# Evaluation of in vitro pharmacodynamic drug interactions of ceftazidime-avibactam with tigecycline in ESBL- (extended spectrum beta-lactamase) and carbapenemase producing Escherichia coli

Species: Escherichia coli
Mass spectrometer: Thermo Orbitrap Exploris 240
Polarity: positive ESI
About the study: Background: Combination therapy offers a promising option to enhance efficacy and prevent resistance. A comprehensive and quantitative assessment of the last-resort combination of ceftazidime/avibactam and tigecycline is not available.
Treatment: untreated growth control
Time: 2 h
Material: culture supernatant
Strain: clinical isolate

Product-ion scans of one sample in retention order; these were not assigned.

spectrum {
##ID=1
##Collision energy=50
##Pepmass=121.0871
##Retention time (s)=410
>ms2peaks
74.0784 -> 100
121.0871 -> 19
104.0577 -> 2
}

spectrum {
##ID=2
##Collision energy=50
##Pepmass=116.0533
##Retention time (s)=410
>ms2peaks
70.0650 -> 100
}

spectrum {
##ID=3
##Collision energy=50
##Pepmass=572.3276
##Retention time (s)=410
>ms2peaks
70.0650 -> 100
213.1242 -> 27
142.0974 -> 23
238.0747 -> 22
}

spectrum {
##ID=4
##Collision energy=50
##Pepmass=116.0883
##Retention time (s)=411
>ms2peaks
70.0650 -> 100
}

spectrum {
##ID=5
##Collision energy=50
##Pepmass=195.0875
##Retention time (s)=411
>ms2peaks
110.0710 -> 100
122.0712 -> 96
82.0525 -> 54
195.0893 -> 52
167.0925 -> 50
95.0603 -> 25
150.0664 -> 23
178.0612 -> 18
70.0652 -> 13
81.0447 -> 11
98.0602 -> 10
71.0682 -> 6
48.0071 -> 6
45.9709 -> 6
}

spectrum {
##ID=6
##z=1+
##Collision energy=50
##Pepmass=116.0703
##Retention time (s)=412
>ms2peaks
70.0650 -> 100
116.0705 -> 21
}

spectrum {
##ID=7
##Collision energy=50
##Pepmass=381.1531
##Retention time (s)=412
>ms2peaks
228.4053 -> 100
228.4344 -> 97
381.1588 -> 62
68.5903 -> 62
129.5230 -> 48
}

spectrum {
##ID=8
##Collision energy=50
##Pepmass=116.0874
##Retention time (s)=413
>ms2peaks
70.0650 -> 100
}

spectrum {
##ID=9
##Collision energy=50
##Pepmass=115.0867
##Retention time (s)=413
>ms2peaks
70.0650 -> 100
}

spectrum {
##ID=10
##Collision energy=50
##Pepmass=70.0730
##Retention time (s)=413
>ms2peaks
43.0541 -> 100
68.0493 -> 97
41.0385 -> 47
}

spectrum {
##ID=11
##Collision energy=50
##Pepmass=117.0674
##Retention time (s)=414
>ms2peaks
71.0683 -> 100
70.0650 -> 30
}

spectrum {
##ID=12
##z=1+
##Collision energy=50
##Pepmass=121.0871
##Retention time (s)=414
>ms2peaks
74.0784 -> 100
121.0871 -> 17
}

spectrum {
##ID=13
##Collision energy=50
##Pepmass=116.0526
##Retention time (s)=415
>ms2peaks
70.0650 -> 100
}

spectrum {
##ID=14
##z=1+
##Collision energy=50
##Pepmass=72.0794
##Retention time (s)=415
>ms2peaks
55.0542 -> 100
72.0807 -> 90
57.0572 -> 15
}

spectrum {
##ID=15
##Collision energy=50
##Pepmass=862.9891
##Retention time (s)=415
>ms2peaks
713.1653 -> 100
704.0753 -> 89
218.1932 -> 87
538.9642 -> 84
302.0462 -> 80
}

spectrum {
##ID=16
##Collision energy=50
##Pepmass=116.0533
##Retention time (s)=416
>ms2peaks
70.0651 -> 100
}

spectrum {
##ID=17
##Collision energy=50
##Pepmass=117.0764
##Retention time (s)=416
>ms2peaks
71.0683 -> 100
70.0651 -> 30
117.0741 -> 27
}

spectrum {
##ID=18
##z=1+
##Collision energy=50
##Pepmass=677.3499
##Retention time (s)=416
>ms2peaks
318.1461 -> 100
221.0937 -> 96
175.0868 -> 96
106.9394 -> 63
186.1408 -> 57
}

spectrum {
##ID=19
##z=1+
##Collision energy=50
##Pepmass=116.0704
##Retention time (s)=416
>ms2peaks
70.0650 -> 100
116.0705 -> 22
}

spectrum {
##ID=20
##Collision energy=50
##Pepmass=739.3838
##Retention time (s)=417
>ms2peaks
380.1790 -> 100
382.1949 -> 51
170.0427 -> 23
152.0320 -> 12
251.1364 -> 9
528.4404 -> 5
}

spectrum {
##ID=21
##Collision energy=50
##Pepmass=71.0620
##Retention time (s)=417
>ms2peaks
69.0526 -> 100
44.0574 -> 85
55.0542 -> 50
43.0541 -> 49
42.0418 -> 48
}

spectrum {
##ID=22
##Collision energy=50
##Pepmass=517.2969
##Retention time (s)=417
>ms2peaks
228.4324 -> 100
228.4008 -> 85
489.5870 -> 28
89.3829 -> 27
413.9163 -> 26
60.4556 -> 25
183.6271 -> 25
}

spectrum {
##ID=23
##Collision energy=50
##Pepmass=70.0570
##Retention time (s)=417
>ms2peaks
43.0542 -> 100
68.0495 -> 65
41.0386 -> 49
}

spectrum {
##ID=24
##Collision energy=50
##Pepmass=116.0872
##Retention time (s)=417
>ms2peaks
70.0650 -> 100
}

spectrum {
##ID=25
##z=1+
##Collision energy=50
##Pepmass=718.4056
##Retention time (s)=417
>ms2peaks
183.1490 -> 100
86.0966 -> 87
666.4464 -> 64
184.1530 -> 62
}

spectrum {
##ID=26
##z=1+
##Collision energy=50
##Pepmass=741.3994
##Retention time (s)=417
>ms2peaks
228.4090 -> 100
382.1951 -> 61
162.4526 -> 18
93.0896 -> 16
143.5747 -> 16
}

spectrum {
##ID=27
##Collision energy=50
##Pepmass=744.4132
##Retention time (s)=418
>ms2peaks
183.1492 -> 100
86.0964 -> 52
187.1077 -> 46
211.1442 -> 42
358.1986 -> 31
}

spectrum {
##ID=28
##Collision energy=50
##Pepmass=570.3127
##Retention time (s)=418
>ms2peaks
70.0650 -> 100
110.0715 -> 43
86.0964 -> 16
335.8295 -> 11
}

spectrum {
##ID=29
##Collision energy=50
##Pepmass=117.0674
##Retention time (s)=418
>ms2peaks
71.0683 -> 100
70.0650 -> 30
}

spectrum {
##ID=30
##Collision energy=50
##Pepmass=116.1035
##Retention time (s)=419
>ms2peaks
70.0650 -> 100
}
